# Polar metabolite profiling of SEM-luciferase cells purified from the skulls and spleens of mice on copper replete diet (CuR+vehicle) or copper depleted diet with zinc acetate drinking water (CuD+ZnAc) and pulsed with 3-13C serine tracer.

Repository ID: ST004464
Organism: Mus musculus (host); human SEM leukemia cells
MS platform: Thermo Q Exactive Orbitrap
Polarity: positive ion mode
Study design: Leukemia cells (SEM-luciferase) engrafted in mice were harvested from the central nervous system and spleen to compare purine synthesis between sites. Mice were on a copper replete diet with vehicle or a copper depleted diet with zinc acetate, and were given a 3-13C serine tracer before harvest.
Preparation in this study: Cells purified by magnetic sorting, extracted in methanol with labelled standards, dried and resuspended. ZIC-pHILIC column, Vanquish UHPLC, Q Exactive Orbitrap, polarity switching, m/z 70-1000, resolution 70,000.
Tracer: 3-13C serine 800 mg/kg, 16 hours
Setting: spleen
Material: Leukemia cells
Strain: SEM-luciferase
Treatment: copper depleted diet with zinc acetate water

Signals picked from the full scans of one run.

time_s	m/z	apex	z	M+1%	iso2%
198	184.072	1.1e5	-	-	-
198	272.214	9.9e4	-	-	-
199	114.110	1.6e5	-	-	-
199	236.160	1.4e5	-	-	-
199	222.028	1.4e5	-	-	-
199	384.291	1.2e5	-	-	-
199	312.177	1.1e5	-	-	-
199	747.539	1.0e5	-	-	-
200	127.086	3.5e5	-	-	-
200	186.075	3.4e5	-	-	-
200	421.312	1.6e5	-	-	-
200	199.143	1.2e5	-	-	-
200	290.231	1.0e5	-	-	-
200	484.225	9.6e4	-	-	-
200	90.658	8.7e4	-	-	-
202	280.153	2.5e5	-	-	-
202	132.101	1.5e5	-	-	-
202	414.209	1.3e5	-	-	-
202	188.127	1.2e5	-	-	-
202	556.408	1.0e5	-	-	-
204	173.132	1.7e5	-	-	-
204	350.141	1.4e5	-	-	-
204	496.310	1.2e5	-	-	-
204	338.144	1.0e5	-	-	-
205	111.055	2.5e5	-	-	-
206	219.139	3.9e5	-	-	-
206	172.060	3.7e5	-	-	-
206	370.312	2.0e5	-	-	-
206	186.148	1.9e5	-	-	-
206	222.146	1.4e5	-	-	-
206	427.049	1.2e5	-	-	-
206	564.324	1.2e5	-	-	-
206	356.151	1.0e5	-	-	-
206	214.069	9.9e4	-	-	-
206	147.080	9.1e4	-	-	-
208	73.076	4.4e5	-	-	-
208	140.081	1.9e5	-	-	-
208	682.454	1.3e5	-	-	-
208	334.297	1.2e5	-	-	-
208	366.354	1.2e5	-	-	-
208	135.080	8.3e4	-	-	-
210	157.096	2.8e5	-	-	-
210	232.077	2.0e5	-	-	-
210	402.983	1.9e5	-	-	-
210	261.061	1.7e5	-	-	-
210	138.066	1.5e5	-	-	-
210	136.086	1.4e5	-	-	-
210	333.286	1.3e5	-	-	-
210	128.107	1.3e5	-	-	-
210	184.132	1.1e5	-	-	-
210	178.158	1.1e5	-	-	-
210	126.066	1.0e5	-	-	-
210	164.143	1.0e5	-	-	-
210	165.113	9.6e4	-	-	-
211	241.150	2.2e5	-	-	-
211	208.204	1.7e5	-	-	-
211	295.142	1.7e5	-	-	-
211	136.111	1.5e5	-	-	-
211	114.054	1.4e5	-	-	-
211	489.331	1.3e5	-	-	-
212	239.171	4.8e5	-	-	-
212	163.147	1.3e5	-	-	-
212	290.231	1.2e5	-	-	-
212	121.101	1.2e5	-	-	-
212	247.160	1.0e5	-	-	-
212	90.055	8.2e4	-	-	-
213	791.936	3.6e5	-	-	-
213	137.082	1.8e5	-	-	-
214	377.307	1.4e5	-	-	-
214	183.101	8.3e4	-	-	-
215	162.075	4.4e5	-	-	-
215	270.053	3.2e5	-	-	-
215	219.054	1.6e5	-	-	-
215	369.332	1.0e5	-	-	-
216	420.946	8.5e4	-	-	-
216	270.235	8.1e4	-	-	-
218	198.086	3.4e5	-	-	-
218	267.188	2.4e5	-	-	-
218	137.065	1.5e5	-	-	-
218	421.937	1.4e5	-	-	-
218	123.080	1.3e5	-	-	-
218	286.082	1.1e5	-	-	-
218	221.118	1.1e5	-	-	-
218	386.306	1.0e5	-	-	-
219	813.588	1.3e5	-	-	-
219	445.151	1.2e5	-	-	-
219	356.152	1.1e5	-	-	-
219	527.401	1.1e5	-	-	-
219	718.504	1.0e5	-	-	-
221	769.561	1.4e5	-	-	-
221	366.354	1.4e5	-	-	-
221	512.382	1.3e5	-	-	-
221	745.524	1.3e5	-	-	-
221	229.150	1.2e5	-	-	-
221	271.219	1.1e5	-	-	-
221	604.023	1.1e5	-	-	-
221	156.101	1.0e5	-	-	-
221	91.054	7.5e4	-	-	-
222	112.039	2.9e5	-	-	-
222	158.117	2.4e5	-	-	-
222	721.560	1.4e5	-	-	-
222	356.263	1.2e5	-	-	-
222	210.132	1.1e5	-	-	-
222	152.047	9.9e4	-	-	-
223	140.081	1.4e5	-	-	-
223	484.224	1.2e5	-	-	-
223	770.533	9.7e4	-	-	-
223	222.109	9.7e4	-	-	-
223	227.172	9.0e4	-	-	-
223	116.143	7.4e4	-	-	-
225	285.196	1.4e5	-	-	-
225	213.158	1.0e5	-	-	-
225	223.093	9.6e4	-	-	-
225	90.659	8.1e4	-	-	-
226	146.117	4.0e5	-	-	-
226	340.332	2.3e5	-	-	-
226	152.107	1.9e5	-	-	-
226	414.212	1.9e5	-	-	-
226	171.102	1.4e5	-	-	-
226	178.117	1.4e5	-	-	-
226	834.569	1.2e5	-	-	-
226	258.162	1.1e5	-	-	-
226	271.087	1.1e5	-	-	-
226	156.149	1.1e5	-	-	-
226	182.080	1.1e5	-	-	-
226	771.577	1.1e5	-	-	-
226	311.210	1.1e5	-	-	-
226	437.349	9.7e4	-	-	-
226	572.052	8.2e4	-	-	-
226	91.713	7.9e4	-	-	-
227	289.061	1.3e5	-	-	-
227	492.955	1.2e5	-	-	-
227	174.127	1.1e5	-	-	-
227	184.073	9.3e4	-	-	-
228	111.081	5.5e5	-	-	-
228	115.069	1.4e5	-	-	-
228	217.137	1.3e5	-	-	-
228	127.086	1.1e5	-	-	-
228	184.132	8.7e4	-	-	-
229	199.143	1.3e5	-	-	-
229	384.291	1.2e5	-	-	-
229	306.070	1.2e5	-	-	-
229	133.079	1.1e5	-	-	-
229	338.143	1.1e5	-	-	-
229	313.225	1.0e5	-	-	-
230	271.037	1.5e5	-	-	-
230	199.116	1.5e5	-	-	-
230	114.072	1.1e5	-	-	-
230	168.157	8.6e4	-	-	-
231	413.938	2.2e5	-	-	-
231	311.025	2.0e5	-	-	-
231	347.092	1.7e5	-	-	-
231	217.067	1.6e5	-	-	-
231	709.457	1.1e5	-	-	-
231	718.540	1.1e5	-	-	-
233	334.099	5.5e5	1	16	-
233	262.157	1.7e5	-	-	-
233	121.028	1.0e5	-	-	-
233	174.106	9.2e4	-	-	-
233	763.566	9.2e4	-	-	-
234	310.298	3.0e5	-	-	-
234	417.974	2.8e5	-	-	-
234	97.076	1.9e5	-	-	-
234	158.089	1.5e5	-	-	-
234	413.930	1.2e5	-	-	-
234	243.044	1.1e5	-	-	-
234	321.301	9.5e4	-	-	-
234	846.413	9.2e4	-	-	-
235	153.090	8.3e4	-	-	-
236	281.165	1.2e5	-	-	-
237	284.285	2.0e5	-	-	-
237	129.065	1.3e5	-	-	-
237	244.148	1.0e5	-	-	-
237	269.099	9.7e4	-	-	-
237	98.096	8.6e4	-	-	-
237	128.034	7.9e4	-	-	-
237	258.198	6.7e4	-	-	-
238	256.257	2.8e5	-	-	-
238	90.106	2.1e5	-	-	-
238	240.191	1.3e5	-	-	-
238	206.100	1.1e5	-	-	-
238	90.055	1.0e5	-	-	-
238	182.080	1.0e5	-	-	-
238	175.116	9.7e4	-	-	-
238	216.083	9.4e4	-	-	-
239	414.020	3.7e5	-	-	-
239	270.307	2.4e5	-	-	-
239	140.081	1.9e5	-	-	-
239	315.040	1.2e5	-	-	-
239	682.453	1.2e5	-	-	-
239	121.101	1.2e5	-	-	-
239	256.169	1.1e5	-	-	-
239	123.116	1.1e5	-	-	-
239	180.174	9.8e4	-	-	-
239	369.331	9.1e4	-	-	-
239	157.060	8.9e4	-	-	-
239	183.137	7.9e4	-	-	-
239	769.561	6.9e4	-	-	-
241	457.277	1.0e5	-	-	-
242	120.044	2.3e5	-	-	-
242	147.080	1.0e5	-	-	-
244	231.093	2.6e5	-	-	-
244	354.988	1.3e5	-	-	-
244	133.079	8.9e4	-	-	-
244	170.153	7.7e4	-	-	-
245	814.942	1.6e5	-	-	-
245	709.458	1.1e5	-	-	-
245	157.133	8.1e4	-	-	-
245	184.072	8.0e4	-	-	-
245	718.504	7.8e4	-	-	-
249	205.069	1.1e5	-	-	-
250	201.086	5.0e5	-	-	-
250	414.029	2.3e5	-	-	-
250	380.945	2.1e5	-	-	-
250	414.213	1.6e5	-	-	-
250	413.930	1.2e5	-	-	-
250	188.127	9.3e4	-	-	-
251	144.101	1.9e5	-	-	-
251	244.148	9.1e4	-	-	-
251	247.160	8.3e4	-	-	-
251	299.247	8.0e4	-	-	-
251	280.181	6.8e4	-	-	-
252	379.953	3.2e5	-	-	-
252	282.269	2.4e5	-	-	-
252	142.062	2.0e5	-	-	-
252	149.063	1.7e5	-	-	-
252	183.076	1.6e5	-	-	-
252	413.000	1.2e5	-	-	-
252	296.247	1.0e5	-	-	-
252	791.935	8.7e4	-	-	-
252	156.149	8.4e4	-	-	-
252	571.427	8.3e4	-	-	-
252	301.077	7.7e4	-	-	-
252	427.141	7.2e4	-	-	-
252	269.099	7.1e4	-	-	-
252	459.963	7.1e4	-	-	-
252	420.947	6.8e4	-	-	-
253	543.998	2.6e5	-	-	-
253	493.949	8.7e4	-	-	-
253	91.713	7.3e4	-	-	-
253	340.341	7.1e4	-	-	-
254	315.162	8.0e4	-	-	-
256	338.143	9.5e4	-	-	-
256	600.433	8.7e4	-	-	-
256	186.095	7.9e4	-	-	-
256	433.305	7.6e4	-	-	-
256	790.589	7.1e4	-	-	-
258	396.958	2.5e5	-	-	-
258	90.217	1.2e5	-	-	-
258	271.219	1.0e5	-	-	-
258	199.143	9.2e4	-	-	-
258	240.155	8.8e4	-	-	-
258	257.216	7.9e4	-	-	-
259	90.108	2.7e5	-	-	-
259	138.121	2.1e5	-	-	-
259	103.500	2.0e5	-	-	-
259	321.301	1.2e5	-	-	-
259	271.087	1.2e5	-	-	-
259	256.148	9.4e4	-	-	-
259	126.054	9.3e4	-	-	-
259	115.086	9.1e4	-	-	-
259	415.950	8.8e4	-	-	-
259	115.050	7.6e4	-	-	-
260	102.091	9.5e4	-	-	-
260	140.034	8.9e4	-	-	-
260	180.174	7.6e4	-	-	-
260	112.094	7.3e4	-	-	-
261	395.973	2.0e5	-	-	-
261	413.759	1.6e5	-	-	-
261	85.028	1.3e5	-	-	-
261	195.076	7.7e4	-	-	-
261	311.302	6.3e4	-	-	-
262	158.190	2.0e5	-	-	-
262	124.039	1.4e5	-	-	-
264	814.942	1.3e5	-	-	-
266	344.190	8.3e4	-	-	-
266	340.341	7.2e4	-	-	-
267	282.106	1.1e5	-	-	-
267	413.922	1.0e5	-	-	-
267	188.127	8.2e4	-	-	-
267	183.137	8.2e4	-	-	-
267	84.063	7.9e4	-	-	-
268	142.049	1.8e5	-	-	-
268	299.246	1.1e5	-	-	-
268	402.983	8.3e4	-	-	-
268	308.058	7.7e4	-	-	-
269	492.955	1.3e5	-	-	-
269	90.055	9.6e4	-	-	-
269	311.210	7.8e4	-	-	-
269	123.116	7.1e4	-	-	-
272	414.208	1.3e5	-	-	-
272	537.157	1.3e5	-	-	-
272	131.085	1.1e5	-	-	-
272	228.118	9.1e4	-	-	-
272	103.955	9.0e4	-	-	-
272	330.249	7.0e4	-	-	-
273	417.986	2.5e5	-	-	-
273	215.064	1.9e5	-	-	-
273	165.017	1.9e5	-	-	-
273	206.100	1.1e5	-	-	-
273	386.306	8.5e4	-	-	-
274	174.127	1.3e5	-	-	-
275	398.955	5.7e5	-	-	-
275	535.057	1.5e5	-	-	-
275	431.068	1.0e5	-	-	-
276	345.070	5.7e5	-	-	-
276	415.075	4.4e5	-	-	-
276	168.011	4.1e5	-	-	-
276	791.936	2.3e5	-	-	-
276	118.080	2.2e5	-	-	-
276	696.988	1.8e5	-	-	-
276	366.986	1.6e5	-	-	-
276	119.085	1.5e5	-	-	-
276	502.213	1.5e5	-	-	-
276	187.180	1.3e5	-	-	-
276	129.065	1.1e5	-	-	-
276	333.286	1.1e5	-	-	-
276	196.059	1.1e5	-	-	-
276	181.158	9.1e4	-	-	-
277	271.030	2.6e5	-	-	-
277	200.183	1.7e5	-	-	-
277	260.069	1.6e5	-	-	-
277	180.145	1.5e5	-	-	-
277	193.089	1.4e5	-	-	-
277	421.937	1.2e5	-	-	-
277	174.075	1.1e5	-	-	-
277	192.049	1.1e5	-	-	-
277	213.158	1.1e5	-	-	-
277	438.035	1.1e5	-	-	-
277	217.068	9.6e4	-	-	-
277	140.034	9.0e4	-	-	-
277	222.109	8.7e4	-	-	-
277	98.096	8.6e4	-	-	-
279	364.971	2.9e5	-	-	-
279	136.039	2.6e5	-	-	-
279	319.007	2.4e5	-	-	-
279	350.994	2.1e5	-	-	-
279	577.380	2.1e5	-	-	-
279	207.016	1.9e5	-	-	-
279	136.086	1.5e5	-	-	-
279	130.086	1.5e5	-	-	-
279	427.141	1.4e5	-	-	-
279	152.034	1.4e5	-	-	-
279	95.060	1.2e5	-	-	-
279	356.263	1.1e5	-	-	-
279	90.658	1.1e5	-	-	-
279	276.062	9.6e4	-	-	-
279	133.079	9.0e4	-	-	-
280	283.029	4.9e5	-	-	-
280	264.072	4.3e5	-	-	-
280	118.081	3.9e5	-	-	-
280	845.411	3.3e5	-	-	-
280	162.075	3.2e5	-	-	-
280	147.076	2.0e5	-	-	-
280	832.874	1.9e5	-	-	-
280	190.107	1.6e5	-	-	-
280	658.475	1.6e5	-	-	-
280	347.081	1.6e5	-	-	-
280	556.408	1.1e5	-	-	-
280	106.086	1.0e5	-	-	-
280	216.083	9.3e4	-	-	-
280	184.132	8.0e4	-	-	-
281	830.426	3.0e5	-	-	-
281	750.375	2.9e5	-	-	-
281	91.106	2.0e5	-	-	-
281	380.318	1.9e5	-	-	-
281	459.043	1.9e5	-	-	-
281	194.084	1.4e5	-	-	-
281	527.401	1.3e5	-	-	-
281	123.080	1.2e5	-	-	-
281	196.096	1.2e5	-	-	-
281	240.191	1.2e5	-	-	-
281	354.211	1.2e5	-	-	-
281	753.529	1.1e5	-	-	-
282	567.029	2.0e5	-	-	-
282	287.078	1.5e5	-	-	-
283	118.082	5.4e5	-	-	-
283	228.118	1.2e5	-	-	-
283	445.152	1.1e5	-	-	-
283	163.132	1.0e5	-	-	-
284	144.138	1.3e5	-	-	-
284	285.048	1.2e5	-	-	-
284	141.123	1.2e5	-	-	-
284	847.879	8.2e4	-	-	-
285	451.911	2.8e5	-	-	-
285	361.107	1.6e5	-	-	-
285	752.374	1.5e5	-	-	-
285	289.063	1.5e5	-	-	-
285	199.143	1.5e5	-	-	-
285	202.034	1.4e5	-	-	-
285	193.001	1.4e5	-	-	-
285	496.909	1.4e5	-	-	-
285	439.357	1.2e5	-	-	-
285	158.080	1.2e5	-	-	-
285	135.101	1.2e5	-	-	-
285	244.148	1.1e5	-	-	-
285	456.891	1.1e5	-	-	-
285	338.143	1.1e5	-	-	-
285	305.145	1.0e5	-	-	-
285	171.076	1.0e5	-	-	-
